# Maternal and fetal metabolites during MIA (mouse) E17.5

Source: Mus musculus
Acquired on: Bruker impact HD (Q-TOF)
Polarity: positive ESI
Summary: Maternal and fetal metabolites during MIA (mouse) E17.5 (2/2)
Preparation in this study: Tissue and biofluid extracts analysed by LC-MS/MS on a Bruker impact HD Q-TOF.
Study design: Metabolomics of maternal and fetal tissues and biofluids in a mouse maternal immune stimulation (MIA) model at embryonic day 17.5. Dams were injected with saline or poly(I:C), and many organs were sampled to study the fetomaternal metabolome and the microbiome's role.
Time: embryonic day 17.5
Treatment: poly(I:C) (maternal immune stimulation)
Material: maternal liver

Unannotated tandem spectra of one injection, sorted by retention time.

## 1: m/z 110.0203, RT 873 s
peaks = [(77.998, 12), (87.004, 88), (88.004, 7), (96.010, 100), (97.010, 8), (98.017, 6), (99.014, 12), (106.015, 10), (110.021, 14)]

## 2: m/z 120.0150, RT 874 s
peaks = [(85.004, 10), (90.947, 5), (97.011, 5), (97.998, 4), (98.940, 6), (101.007, 11), (102.953, 6), (105.013, 6), (107.020, 5), (108.015, 5), (111.009, 7), (116.962, 9), (120.013, 100)]

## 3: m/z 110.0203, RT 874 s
peaks = [(77.999, 10), (83.996, 7), (87.004, 100), (93.021, 7), (95.911, 5), (96.009, 85), (97.009, 5), (98.014, 15), (99.015, 21), (105.017, 7), (106.012, 10), (110.017, 4)]

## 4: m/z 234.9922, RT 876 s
peaks = [(90.954, 6), (116.967, 7), (148.990, 15), (150.001, 6), (163.976, 5), (164.986, 59), (165.071, 5), (189.079, 6), (190.987, 8), (192.951, 10), (192.980, 100), (194.985, 11), (195.017, 12), (211.942, 7)]

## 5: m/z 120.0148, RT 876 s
peaks = [(90.942, 24), (91.056, 21), (92.001, 27), (94.009, 17), (96.010, 20), (98.005, 19), (99.946, 19), (100.971, 18), (107.008, 25), (111.000, 28), (112.991, 13), (114.981, 22), (117.015, 27), (120.012, 100)]

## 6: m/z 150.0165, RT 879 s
peaks = [(103.955, 14), (104.040, 20), (105.034, 12), (108.047, 13), (122.021, 16), (127.037, 26), (128.947, 13), (129.017, 23), (131.000, 16), (140.949, 13), (146.034, 15), (146.991, 10), (148.032, 10), (150.015, 100)]

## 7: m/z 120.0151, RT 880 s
peaks = [(78.931, 5), (96.996, 5), (100.960, 5), (101.974, 7), (105.954, 5), (111.007, 18), (116.015, 7), (116.961, 7), (120.014, 100)]

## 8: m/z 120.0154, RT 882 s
peaks = [(90.945, 4), (93.055, 4), (96.005, 5), (102.970, 5), (111.012, 13), (114.015, 7), (120.015, 100)]

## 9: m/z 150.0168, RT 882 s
peaks = [(87.040, 12), (89.057, 17), (115.041, 27), (123.080, 18), (127.993, 17), (128.021, 18), (131.002, 29), (132.008, 24), (138.026, 18), (140.952, 14), (140.974, 14), (144.985, 34), (145.990, 28), (150.015, 100)]

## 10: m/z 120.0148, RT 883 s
peaks = [(74.948, 6), (98.002, 7), (102.001, 8), (105.007, 8), (106.995, 5), (111.010, 11), (114.022, 7), (115.008, 5), (116.965, 13), (120.016, 100)]

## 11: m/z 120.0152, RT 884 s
peaks = [(78.985, 12), (96.994, 10), (101.006, 21), (105.010, 9), (110.938, 12), (111.010, 16), (116.959, 7), (117.948, 11), (120.015, 100)]

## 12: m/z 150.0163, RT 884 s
peaks = [(88.074, 41), (90.902, 41), (105.032, 53), (110.972, 33), (122.018, 96), (126.969, 27), (128.015, 51), (131.000, 59), (131.998, 98), (132.102, 82), (136.916, 33), (145.982, 53), (146.031, 86), (150.018, 100)]

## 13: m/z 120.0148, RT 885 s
peaks = [(85.006, 5), (96.995, 5), (107.009, 19), (114.007, 6), (116.959, 6), (118.078, 8), (120.018, 100)]

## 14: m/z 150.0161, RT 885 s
peaks = [(91.039, 12), (96.987, 16), (102.946, 13), (113.964, 16), (115.035, 15), (117.946, 13), (118.964, 20), (126.972, 15), (129.021, 19), (132.004, 15), (132.100, 24), (133.045, 16), (138.949, 18), (150.014, 100)]

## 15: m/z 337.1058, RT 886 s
peaks = [(158.974, 7), (164.980, 7), (177.007, 6), (183.001, 10), (192.034, 9), (212.990, 6), (234.986, 6), (244.952, 20), (260.917, 6), (263.007, 15), (283.983, 7), (291.897, 6), (309.908, 6), (337.101, 100)]

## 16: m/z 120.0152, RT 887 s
peaks = [(75.041, 11), (88.969, 6), (90.950, 7), (97.023, 9), (97.082, 8), (100.963, 7), (107.004, 14), (109.015, 23), (110.013, 22), (111.010, 10), (114.973, 7), (116.963, 6), (117.013, 9), (120.014, 100)]

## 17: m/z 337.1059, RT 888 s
peaks = [(131.005, 10), (142.944, 8), (196.927, 9), (219.014, 8), (220.991, 9), (239.014, 9), (242.977, 9), (244.953, 20), (290.000, 8), (306.353, 9), (310.917, 8), (311.064, 9), (335.135, 9), (337.105, 100)]

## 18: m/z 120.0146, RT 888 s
peaks = [(74.954, 11), (82.994, 13), (88.005, 10), (90.946, 9), (93.018, 11), (100.010, 11), (100.035, 13), (107.005, 32), (108.017, 12), (111.007, 11), (114.010, 12), (116.965, 10), (117.964, 7), (120.015, 100)]

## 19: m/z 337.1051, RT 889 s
peaks = [(150.018, 7), (180.950, 6), (186.934, 6), (214.940, 6), (224.916, 6), (240.026, 6), (244.950, 26), (261.857, 6), (263.006, 5), (280.937, 7), (290.013, 6), (293.957, 6), (319.276, 10), (337.105, 100)]

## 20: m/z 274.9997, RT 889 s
peaks = [(157.004, 14), (182.820, 14), (182.951, 100), (184.949, 53), (191.959, 18), (192.979, 16), (193.979, 13), (199.957, 17), (200.956, 25), (202.958, 25), (229.010, 14), (240.026, 14), (270.920, 14), (273.170, 14)]

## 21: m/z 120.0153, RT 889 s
peaks = [(90.947, 5), (96.991, 8), (100.026, 7), (100.967, 6), (107.006, 16), (111.010, 16), (116.963, 5), (117.966, 4), (120.014, 100)]

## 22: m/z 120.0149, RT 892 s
peaks = [(90.949, 8), (92.005, 9), (93.022, 12), (99.023, 13), (105.068, 8), (108.014, 13), (111.007, 17), (120.014, 100)]

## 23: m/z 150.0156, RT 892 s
peaks = [(99.004, 27), (108.008, 17), (110.010, 31), (122.015, 16), (128.988, 20), (130.995, 17), (131.971, 20), (132.003, 42), (132.104, 47), (140.958, 22), (141.987, 21), (144.991, 38), (146.998, 33), (150.014, 100)]

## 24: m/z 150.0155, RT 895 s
peaks = [(84.010, 31), (105.030, 31), (115.040, 19), (117.023, 22), (123.951, 28), (125.964, 21), (126.973, 17), (128.941, 34), (132.100, 25), (133.004, 20), (140.051, 29), (146.996, 30), (150.014, 100)]

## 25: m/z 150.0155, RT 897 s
peaks = [(88.009, 11), (88.076, 12), (108.039, 7), (108.956, 17), (122.018, 16), (129.046, 12), (131.000, 14), (131.928, 8), (132.003, 15), (132.105, 11), (132.956, 9), (146.027, 19), (150.015, 100)]

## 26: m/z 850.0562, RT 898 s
peaks = [(232.922, 18), (245.934, 28), (299.931, 16), (319.945, 20), (320.921, 18), (451.965, 15), (543.960, 30), (635.966, 16), (675.991, 20), (695.974, 29), (807.888, 15), (808.004, 100), (809.014, 18), (850.047, 95)]

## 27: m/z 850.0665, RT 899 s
peaks = [(246.924, 17), (299.924, 16), (319.934, 20), (327.977, 11), (339.942, 20), (431.939, 12), (451.953, 22), (516.962, 11), (563.947, 16), (583.963, 12), (635.976, 12), (675.989, 36), (807.992, 100), (809.004, 21)]
